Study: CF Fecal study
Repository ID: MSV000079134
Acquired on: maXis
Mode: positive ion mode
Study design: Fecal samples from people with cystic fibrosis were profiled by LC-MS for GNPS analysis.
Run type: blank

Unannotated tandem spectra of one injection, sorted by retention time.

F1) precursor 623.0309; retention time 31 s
{"peaks": [[267.941, 12], [287.951, 16], [288.931, 14], [289.937, 18], [291.935, 17], [292.945, 14], [309.951, 13], [329.955, 20], [331.954, 20], [333.945, 12], [349.973, 13], [351.960, 21], [352.947, 13], [353.948, 15], [371.964, 15], [373.965, 15], [393.967, 24], [413.976, 26], [415.972, 15], [435.980, 14], [455.984, 20], [457.977, 16], [475.992, 24], [477.989, 25], [540.005, 100], [541.006, 14], [558.018, 29], [623.032, 85]]}

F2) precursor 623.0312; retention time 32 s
{"peaks": [[125.991, 17], [204.971, 14], [229.035, 14], [245.936, 17], [246.918, 19], [289.943, 21], [291.938, 20], [309.953, 15], [311.000, 17], [311.950, 13], [331.953, 32], [333.948, 13], [351.960, 20], [353.961, 14], [371.979, 13], [373.965, 17], [393.971, 60], [395.962, 15], [413.979, 23], [415.974, 27], [455.986, 32], [475.994, 39], [477.990, 50], [478.987, 17], [540.005, 89], [541.002, 16], [558.016, 45], [623.032, 100]]}

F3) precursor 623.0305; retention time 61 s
{"peaks": [[125.991, 17], [269.935, 16], [274.930, 15], [287.948, 18], [289.945, 13], [290.928, 16], [291.939, 15], [309.950, 13], [329.956, 13], [331.953, 26], [333.949, 15], [336.951, 12], [351.961, 13], [353.959, 12], [373.968, 18], [391.974, 16], [393.969, 34], [411.983, 15], [413.976, 34], [415.974, 21], [455.987, 30], [457.982, 19], [475.992, 45], [477.987, 50], [540.004, 95], [541.010, 13], [558.016, 42], [623.032, 100]]}

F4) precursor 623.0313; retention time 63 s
{"peaks": [[226.979, 7], [248.985, 8], [269.937, 10], [289.944, 10], [290.926, 7], [292.924, 7], [307.955, 7], [309.950, 8], [329.959, 10], [331.953, 19], [333.953, 11], [349.962, 8], [351.959, 14], [373.962, 8], [393.971, 35], [411.978, 9], [413.976, 29], [414.978, 7], [415.971, 13], [455.986, 31], [457.984, 8], [475.992, 23], [477.989, 29], [478.984, 7], [540.005, 67], [541.008, 8], [558.015, 22], [623.030, 100]]}

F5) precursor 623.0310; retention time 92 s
{"peaks": [[125.990, 11], [243.943, 10], [246.987, 10], [248.916, 10], [267.942, 10], [269.938, 14], [289.946, 17], [290.932, 14], [309.946, 14], [311.950, 11], [331.957, 22], [333.956, 9], [336.945, 9], [351.961, 29], [352.944, 14], [353.955, 12], [391.970, 10], [393.970, 39], [413.975, 26], [415.971, 34], [455.987, 30], [457.983, 12], [475.993, 43], [477.989, 31], [540.006, 100], [541.007, 12], [558.015, 40], [623.031, 86]]}

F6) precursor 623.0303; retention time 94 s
{"peaks": [[125.992, 7], [204.975, 8], [245.936, 9], [267.941, 8], [269.936, 13], [287.947, 11], [289.943, 14], [290.929, 11], [329.955, 9], [331.954, 22], [332.944, 8], [333.946, 9], [351.961, 12], [353.949, 8], [371.973, 8], [393.967, 30], [413.975, 29], [415.969, 21], [416.952, 8], [435.979, 7], [455.987, 21], [457.988, 9], [475.993, 43], [477.990, 46], [540.005, 73], [541.007, 13], [558.014, 41], [623.032, 100]]}

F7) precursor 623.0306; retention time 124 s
{"peaks": [[247.935, 9], [269.940, 13], [274.932, 11], [287.948, 14], [289.942, 27], [290.926, 18], [309.952, 9], [311.947, 9], [331.953, 15], [333.946, 14], [349.964, 10], [351.963, 22], [353.956, 11], [373.962, 10], [393.970, 42], [413.974, 26], [414.976, 10], [415.969, 15], [433.977, 9], [455.987, 31], [457.984, 10], [475.993, 43], [477.987, 59], [493.998, 9], [540.005, 78], [541.002, 10], [558.012, 46], [623.033, 100]]}

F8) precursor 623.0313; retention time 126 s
{"peaks": [[125.992, 15], [269.937, 10], [274.930, 9], [287.948, 10], [289.944, 25], [290.926, 9], [291.938, 13], [329.957, 14], [331.954, 20], [333.950, 10], [351.962, 19], [353.953, 13], [373.961, 12], [393.970, 39], [394.970, 10], [395.964, 9], [411.975, 8], [413.978, 25], [415.972, 19], [455.988, 28], [457.983, 9], [475.993, 40], [476.994, 11], [477.989, 52], [540.006, 100], [558.013, 36], [559.021, 9], [623.030, 93]]}

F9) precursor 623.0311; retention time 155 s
{"peaks": [[247.936, 11], [248.983, 13], [267.944, 13], [287.949, 10], [289.942, 21], [290.927, 17], [291.937, 10], [309.951, 15], [311.947, 10], [329.959, 16], [331.956, 18], [333.953, 16], [351.962, 26], [352.949, 11], [353.956, 12], [373.966, 12], [393.970, 41], [413.977, 35], [415.971, 28], [455.986, 41], [457.983, 11], [475.991, 37], [477.986, 72], [478.990, 14], [540.008, 82], [541.006, 25], [558.018, 36], [623.030, 100]]}

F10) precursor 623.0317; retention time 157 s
{"peaks": [[185.949, 13], [245.939, 13], [254.932, 11], [269.937, 11], [274.930, 9], [289.943, 20], [290.930, 14], [291.937, 11], [329.955, 16], [331.953, 21], [333.946, 14], [349.970, 12], [351.960, 21], [352.947, 10], [353.956, 10], [373.966, 18], [391.973, 11], [393.970, 38], [411.979, 10], [413.975, 25], [415.971, 32], [455.989, 37], [475.993, 41], [477.991, 52], [540.005, 97], [541.009, 13], [558.017, 22], [623.031, 100]]}

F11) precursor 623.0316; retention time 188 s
{"peaks": [[206.968, 14], [247.934, 12], [248.983, 20], [267.941, 14], [269.942, 20], [287.947, 20], [289.946, 19], [290.005, 11], [290.927, 22], [291.937, 19], [331.952, 33], [333.952, 13], [351.963, 17], [353.956, 11], [354.938, 16], [373.962, 17], [393.969, 33], [394.967, 13], [395.963, 14], [413.974, 28], [415.973, 19], [455.987, 31], [475.992, 49], [477.987, 52], [540.005, 85], [541.006, 11], [558.018, 45], [623.031, 100]]}

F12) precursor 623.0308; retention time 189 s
{"peaks": [[125.991, 13], [167.934, 9], [191.959, 12], [247.933, 15], [267.939, 9], [270.001, 12], [274.934, 12], [289.943, 13], [290.928, 10], [309.946, 11], [329.955, 16], [331.954, 20], [333.951, 10], [351.960, 14], [352.943, 10], [371.969, 13], [391.970, 13], [393.969, 32], [413.977, 39], [415.972, 22], [455.988, 30], [457.980, 12], [475.994, 24], [477.991, 43], [478.986, 18], [540.006, 71], [558.017, 51], [623.030, 100]]}

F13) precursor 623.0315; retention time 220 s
{"peaks": [[269.940, 16], [270.979, 10], [274.936, 12], [287.950, 10], [289.942, 24], [292.925, 13], [309.950, 13], [329.958, 11], [331.955, 18], [333.946, 10], [349.970, 11], [351.961, 26], [371.964, 11], [373.964, 10], [393.970, 59], [395.962, 18], [411.978, 19], [413.977, 35], [415.970, 16], [455.991, 42], [457.981, 15], [475.996, 25], [476.986, 9], [477.991, 36], [540.006, 87], [541.014, 13], [558.013, 36], [623.031, 100]]}

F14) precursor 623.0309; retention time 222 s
{"peaks": [[125.990, 12], [164.957, 15], [204.977, 11], [267.945, 16], [269.935, 13], [289.944, 18], [291.939, 20], [329.959, 14], [331.954, 25], [333.951, 11], [349.964, 13], [351.961, 16], [353.951, 12], [354.950, 11], [393.969, 56], [395.970, 12], [413.975, 39], [415.974, 22], [455.987, 48], [457.983, 17], [475.995, 29], [477.989, 35], [495.992, 11], [540.005, 100], [540.071, 12], [541.005, 15], [558.017, 23], [623.031, 82]]}

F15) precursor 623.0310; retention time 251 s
{"peaks": [[125.990, 12], [204.974, 14], [245.936, 11], [246.925, 14], [267.942, 14], [287.947, 14], [289.942, 31], [290.923, 26], [292.985, 11], [311.949, 22], [329.960, 19], [331.953, 19], [333.948, 19], [353.953, 11], [393.970, 49], [395.964, 13], [411.980, 12], [413.975, 32], [415.973, 20], [455.989, 33], [457.989, 12], [475.994, 45], [477.986, 64], [478.987, 11], [540.005, 93], [541.004, 13], [558.015, 37], [623.031, 100]]}

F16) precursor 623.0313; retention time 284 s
{"peaks": [[210.921, 10], [228.915, 12], [269.935, 20], [289.942, 13], [290.926, 12], [291.938, 14], [292.922, 12], [311.949, 11], [329.954, 17], [331.953, 26], [349.960, 12], [351.962, 17], [352.948, 11], [353.958, 13], [354.943, 10], [391.974, 13], [393.972, 25], [394.972, 10], [413.978, 30], [415.972, 24], [455.987, 30], [457.990, 16], [475.989, 42], [477.990, 56], [478.986, 11], [540.006, 85], [558.017, 24], [623.032, 100]]}

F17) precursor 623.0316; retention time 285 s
{"peaks": [[133.083, 13], [188.104, 10], [245.940, 13], [248.919, 11], [248.981, 11], [269.934, 17], [285.953, 10], [289.944, 28], [290.931, 10], [309.950, 13], [311.948, 12], [329.959, 10], [331.954, 20], [351.959, 16], [352.945, 11], [391.977, 12], [393.971, 35], [413.972, 42], [415.973, 17], [455.987, 32], [457.978, 15], [475.996, 35], [477.988, 51], [478.987, 10], [540.006, 73], [541.008, 21], [558.017, 31], [623.034, 100]]}

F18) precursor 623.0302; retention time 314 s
{"peaks": [[247.930, 10], [247.996, 8], [248.976, 8], [268.990, 9], [269.941, 16], [287.949, 10], [288.933, 16], [289.943, 9], [292.918, 9], [309.956, 8], [329.957, 9], [331.954, 23], [332.937, 8], [351.960, 14], [352.943, 11], [391.975, 11], [393.971, 41], [413.977, 30], [415.971, 16], [455.982, 22], [457.983, 12], [475.994, 22], [477.987, 35], [540.004, 55], [541.009, 10], [558.016, 32], [559.020, 9], [623.030, 100]]}

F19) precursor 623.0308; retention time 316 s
{"peaks": [[103.005, 12], [208.966, 12], [248.921, 13], [267.940, 17], [269.937, 16], [274.929, 13], [289.941, 29], [290.926, 11], [291.937, 11], [292.922, 12], [309.950, 10], [331.955, 40], [333.950, 23], [351.957, 22], [373.967, 24], [391.977, 18], [393.969, 44], [411.976, 13], [413.978, 53], [415.975, 26], [455.986, 38], [475.991, 53], [477.989, 61], [479.000, 14], [540.006, 86], [541.001, 20], [558.018, 37], [623.031, 100]]}

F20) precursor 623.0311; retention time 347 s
{"peaks": [[127.985, 14], [205.962, 15], [207.982, 15], [248.980, 14], [267.935, 13], [269.934, 17], [309.953, 20], [310.993, 14], [331.957, 25], [333.954, 12], [351.956, 19], [353.955, 16], [373.964, 15], [393.971, 55], [394.966, 11], [395.962, 20], [413.975, 28], [414.971, 14], [415.975, 21], [416.962, 12], [437.193, 21], [455.985, 33], [457.983, 11], [475.991, 37], [477.987, 53], [540.002, 84], [558.021, 31], [623.033, 100]]}

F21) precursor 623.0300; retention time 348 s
{"peaks": [[204.975, 12], [206.965, 12], [207.985, 12], [245.938, 12], [254.930, 14], [269.938, 13], [274.931, 12], [288.930, 18], [289.940, 12], [292.918, 14], [311.942, 17], [329.961, 17], [331.955, 14], [333.949, 12], [351.958, 13], [353.948, 15], [393.973, 33], [413.976, 40], [415.971, 28], [437.199, 13], [455.983, 31], [457.982, 14], [475.992, 24], [477.985, 30], [540.003, 65], [541.004, 12], [558.017, 25], [623.029, 100]]}

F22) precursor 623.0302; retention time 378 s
{"peaks": [[125.989, 23], [245.940, 14], [249.933, 11], [287.945, 12], [289.941, 23], [291.939, 19], [311.942, 12], [316.943, 11], [329.960, 17], [331.953, 29], [349.961, 11], [351.960, 30], [353.961, 10], [393.970, 60], [394.045, 12], [394.976, 13], [413.977, 30], [415.971, 15], [455.988, 21], [457.983, 15], [475.990, 31], [476.999, 13], [477.991, 40], [494.006, 12], [540.005, 84], [541.007, 11], [558.018, 22], [623.031, 100]]}

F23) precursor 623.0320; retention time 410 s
{"peaks": [[125.991, 13], [254.928, 10], [269.939, 10], [274.933, 13], [287.944, 11], [289.943, 15], [309.950, 13], [329.954, 9], [331.955, 20], [333.948, 11], [349.954, 13], [351.957, 15], [353.955, 12], [373.964, 10], [391.979, 12], [393.968, 41], [395.968, 15], [413.976, 35], [415.969, 16], [455.989, 37], [475.993, 27], [477.990, 50], [478.995, 12], [540.007, 75], [541.003, 13], [558.016, 22], [559.018, 10], [623.030, 100]]}

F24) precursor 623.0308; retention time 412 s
{"peaks": [[168.004, 10], [212.920, 10], [247.933, 11], [269.935, 14], [270.980, 11], [287.949, 16], [289.942, 12], [290.929, 16], [311.946, 17], [331.951, 19], [332.938, 10], [349.966, 11], [351.953, 16], [353.954, 13], [391.972, 13], [393.969, 35], [413.978, 22], [415.970, 18], [455.988, 18], [457.984, 16], [475.991, 44], [477.986, 39], [478.988, 14], [540.007, 60], [541.007, 10], [542.029, 9], [558.016, 27], [623.033, 100]]}

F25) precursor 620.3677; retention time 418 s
{"peaks": [[168.005, 11], [186.969, 10], [248.978, 12], [267.940, 12], [269.936, 15], [274.934, 16], [287.944, 15], [289.945, 20], [290.005, 10], [290.927, 10], [292.929, 12], [309.950, 27], [331.957, 16], [349.962, 11], [351.957, 24], [371.967, 12], [393.972, 44], [395.967, 16], [413.984, 25], [415.973, 18], [416.960, 11], [455.991, 33], [457.979, 16], [475.993, 33], [477.990, 39], [540.005, 100], [558.014, 27], [620.368, 13]]}

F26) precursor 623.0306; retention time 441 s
{"peaks": [[126.024, 16], [186.962, 18], [214.994, 14], [267.946, 16], [269.939, 20], [289.944, 27], [290.930, 14], [309.947, 17], [329.960, 16], [331.954, 40], [351.959, 39], [353.963, 15], [354.937, 20], [373.964, 15], [393.971, 31], [413.981, 26], [414.962, 15], [415.976, 16], [455.990, 32], [457.983, 22], [475.992, 35], [476.996, 19], [477.990, 37], [519.994, 16], [540.005, 68], [541.001, 16], [558.012, 75], [623.032, 100]]}

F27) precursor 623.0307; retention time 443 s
{"peaks": [[125.991, 9], [185.949, 14], [213.958, 11], [247.931, 18], [269.939, 9], [274.933, 10], [287.953, 9], [289.944, 16], [291.999, 9], [331.951, 26], [333.946, 9], [351.964, 10], [352.945, 10], [371.968, 10], [373.962, 12], [393.972, 27], [413.977, 21], [414.971, 11], [434.971, 9], [455.993, 35], [457.984, 13], [475.996, 17], [477.992, 35], [478.992, 9], [540.005, 63], [541.001, 14], [558.014, 24], [623.034, 100]]}

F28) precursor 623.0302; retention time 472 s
{"peaks": [[204.974, 15], [246.918, 16], [254.927, 11], [285.955, 11], [287.944, 17], [289.946, 16], [291.937, 11], [309.952, 13], [331.952, 30], [333.951, 11], [338.266, 11], [351.964, 17], [371.972, 11], [391.970, 13], [393.968, 45], [413.974, 33], [415.976, 17], [455.986, 17], [457.982, 24], [475.993, 37], [477.988, 46], [493.996, 11], [496.007, 11], [540.008, 66], [541.011, 19], [558.015, 38], [559.027, 12], [623.030, 100]]}

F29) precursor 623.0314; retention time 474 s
{"peaks": [[125.992, 18], [186.967, 18], [191.957, 14], [226.971, 16], [245.938, 14], [247.940, 14], [269.934, 15], [287.943, 15], [289.943, 19], [291.934, 18], [311.944, 19], [329.960, 21], [331.953, 25], [333.949, 29], [351.960, 14], [353.958, 14], [393.971, 57], [413.974, 36], [415.974, 19], [455.986, 27], [457.979, 16], [475.994, 34], [477.992, 55], [478.995, 16], [493.996, 14], [540.007, 91], [558.018, 64], [623.028, 100]]}

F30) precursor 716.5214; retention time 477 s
{"peaks": [[282.275, 13], [306.278, 100], [307.281, 34], [308.286, 10], [313.278, 5]]}

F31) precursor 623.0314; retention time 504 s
{"peaks": [[168.004, 10], [246.923, 10], [269.937, 20], [272.937, 10], [274.929, 14], [290.929, 12], [309.952, 14], [311.952, 11], [331.953, 28], [351.959, 25], [352.939, 16], [391.972, 10], [393.969, 40], [394.970, 21], [395.963, 11], [411.983, 17], [413.977, 27], [414.969, 13], [415.969, 18], [455.985, 39], [456.989, 11], [457.986, 15], [475.994, 25], [477.986, 39], [540.004, 70], [541.019, 9], [558.016, 34], [623.032, 100]]}

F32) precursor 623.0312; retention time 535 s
{"peaks": [[125.988, 14], [212.917, 12], [236.238, 12], [245.940, 15], [269.939, 21], [287.946, 11], [289.944, 12], [291.939, 15], [311.947, 14], [331.951, 39], [333.003, 12], [351.962, 21], [352.947, 18], [371.962, 11], [373.966, 20], [391.976, 17], [393.968, 39], [394.958, 14], [395.964, 19], [413.973, 29], [415.971, 20], [455.987, 35], [475.990, 29], [477.985, 45], [495.992, 13], [540.005, 81], [558.025, 35], [623.031, 100]]}

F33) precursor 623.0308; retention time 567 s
{"peaks": [[229.920, 18], [236.230, 17], [245.939, 20], [248.984, 16], [265.947, 13], [269.937, 33], [287.950, 16], [289.941, 34], [309.954, 21], [311.946, 13], [331.950, 23], [349.963, 14], [351.957, 17], [352.947, 17], [353.953, 20], [369.968, 18], [393.969, 62], [413.974, 30], [415.965, 18], [455.986, 31], [475.992, 48], [477.987, 100], [493.993, 21], [540.002, 80], [541.009, 19], [558.013, 43], [559.029, 13], [623.030, 69]]}

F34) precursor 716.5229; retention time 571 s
{"peaks": [[184.074, 4], [242.281, 17], [243.289, 5], [282.280, 7], [304.262, 4], [306.279, 100], [307.283, 25], [308.299, 7], [313.272, 10], [314.276, 6], [324.319, 5], [390.273, 4]]}

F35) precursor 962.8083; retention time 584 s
{"peaks": [[125.133, 4], [149.099, 4], [153.090, 6], [165.090, 11], [195.104, 6], [196.105, 6], [207.101, 100], [207.148, 5], [208.106, 23], [209.114, 3], [413.383, 9], [431.381, 5], [432.387, 5], [473.397, 66], [474.402, 27], [475.402, 6], [490.425, 60], [491.428, 14], [492.429, 5], [495.379, 28]]}

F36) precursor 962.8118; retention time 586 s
{"peaks": [[111.119, 6], [149.096, 6], [153.089, 7], [153.168, 3], [165.091, 5], [195.103, 8], [207.102, 100], [208.103, 13], [209.111, 3], [431.382, 10], [432.388, 7], [472.184, 3], [473.398, 66], [474.403, 20], [475.402, 5], [476.412, 5], [484.537, 5], [490.425, 54], [491.424, 25], [492.426, 5], [494.570, 5], [495.378, 47]]}

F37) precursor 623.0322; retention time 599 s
{"peaks": [[212.917, 20], [228.974, 23], [245.935, 22], [267.947, 22], [269.932, 25], [287.942, 44], [289.945, 19], [290.925, 22], [291.941, 22], [330.954, 24], [331.949, 30], [333.951, 21], [351.965, 22], [352.944, 26], [365.978, 19], [393.969, 77], [394.974, 20], [413.976, 33], [414.967, 28], [455.983, 37], [457.980, 28], [475.989, 53], [477.990, 66], [540.001, 90], [541.017, 28], [558.016, 73], [581.320, 30], [623.033, 100]]}

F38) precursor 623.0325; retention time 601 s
{"peaks": [[149.080, 32], [153.072, 12], [264.270, 17], [269.933, 18], [331.954, 15], [333.947, 30], [351.957, 20], [352.017, 15], [353.955, 13], [373.966, 20], [393.966, 28], [411.983, 23], [415.975, 41], [455.986, 18], [457.984, 20], [475.992, 41], [477.989, 33], [540.005, 79], [558.012, 54], [623.032, 100]]}

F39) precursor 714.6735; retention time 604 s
{"peaks": [[242.283, 100], [243.287, 26], [304.260, 6], [306.277, 74], [307.283, 12], [309.294, 9], [313.265, 5], [354.298, 6], [575.502, 8]]}

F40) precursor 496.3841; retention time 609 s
{"peaks": [[165.090, 5], [494.563, 28], [496.385, 100]]}

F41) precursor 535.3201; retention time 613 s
{"peaks": [[165.090, 5], [207.100, 12], [252.269, 11], [264.269, 100], [265.272, 10], [282.278, 12], [473.399, 9], [474.402, 5], [490.496, 4], [495.380, 19], [496.385, 10], [502.501, 8], [520.509, 64], [521.508, 6]]}

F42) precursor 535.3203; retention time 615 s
{"peaks": [[165.091, 7], [207.102, 16], [208.106, 4], [252.269, 9], [264.269, 100], [265.273, 4], [282.281, 12], [473.397, 11], [474.399, 7], [495.378, 30], [496.381, 12], [502.497, 10], [520.509, 78], [521.513, 8]]}

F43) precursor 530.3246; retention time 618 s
{"peaks": [[147.080, 7], [149.095, 5], [153.088, 9], [165.092, 31], [166.089, 6], [207.101, 51], [208.103, 10], [264.271, 6], [473.399, 100], [474.401, 17]]}

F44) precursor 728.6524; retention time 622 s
{"peaks": [[149.097, 9], [165.089, 26], [184.077, 14], [195.021, 5], [195.104, 8], [207.101, 100], [208.106, 4], [256.264, 67], [257.264, 23], [258.098, 4], [258.279, 9], [313.272, 9], [337.274, 6], [431.392, 5], [473.397, 85], [474.402, 28], [475.404, 5], [711.498, 6], [724.961, 6]]}

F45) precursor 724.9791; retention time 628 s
{"peaks": [[111.116, 7], [136.084, 5], [153.094, 8], [165.091, 9], [207.101, 80], [208.106, 9], [256.263, 68], [257.269, 7], [276.123, 5], [306.276, 10], [308.295, 9], [431.388, 6], [473.399, 100], [473.506, 7], [474.405, 18], [701.963, 8], [724.969, 6]]}

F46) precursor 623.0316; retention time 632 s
{"peaks": [[148.088, 22], [149.082, 12], [152.080, 16], [153.102, 9], [188.005, 9], [227.984, 9], [290.923, 10], [309.951, 10], [329.957, 15], [331.954, 25], [333.949, 10], [343.160, 11], [351.959, 23], [354.932, 9], [393.972, 30], [413.979, 11], [414.965, 11], [415.970, 19], [455.991, 9], [456.984, 20], [457.978, 15], [475.994, 26], [477.984, 46], [494.005, 13], [540.004, 80], [558.019, 21], [602.022, 12], [623.035, 100]]}

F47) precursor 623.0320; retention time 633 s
{"peaks": [[149.082, 24], [152.079, 23], [153.094, 23], [237.244, 18], [247.987, 20], [290.930, 21], [291.941, 26], [309.953, 31], [331.950, 44], [333.948, 32], [341.150, 29], [343.172, 36], [351.956, 25], [352.013, 17], [373.969, 28], [393.965, 52], [413.980, 35], [414.960, 18], [415.978, 31], [455.986, 53], [457.989, 19], [475.992, 61], [477.990, 37], [478.965, 17], [493.995, 29], [540.004, 84], [541.012, 30], [623.031, 100]]}

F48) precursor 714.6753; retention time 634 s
{"peaks": [[241.114, 6], [241.150, 5], [242.284, 100], [243.288, 21], [282.277, 5], [306.280, 76], [307.282, 7], [353.295, 5], [362.236, 6]]}

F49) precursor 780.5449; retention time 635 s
{"peaks": [[125.001, 7], [184.074, 100], [345.196, 5]]}

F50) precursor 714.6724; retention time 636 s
{"peaks": [[184.074, 7], [242.284, 100], [243.288, 25], [306.279, 78], [307.285, 6], [311.259, 6], [313.275, 7], [325.266, 8], [353.304, 6], [714.676, 5]]}

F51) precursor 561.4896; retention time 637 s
{"peaks": [[252.268, 15], [264.269, 100], [265.272, 8], [279.236, 7], [282.282, 17], [283.284, 4], [528.525, 7], [546.524, 60], [547.524, 15], [561.484, 5]]}
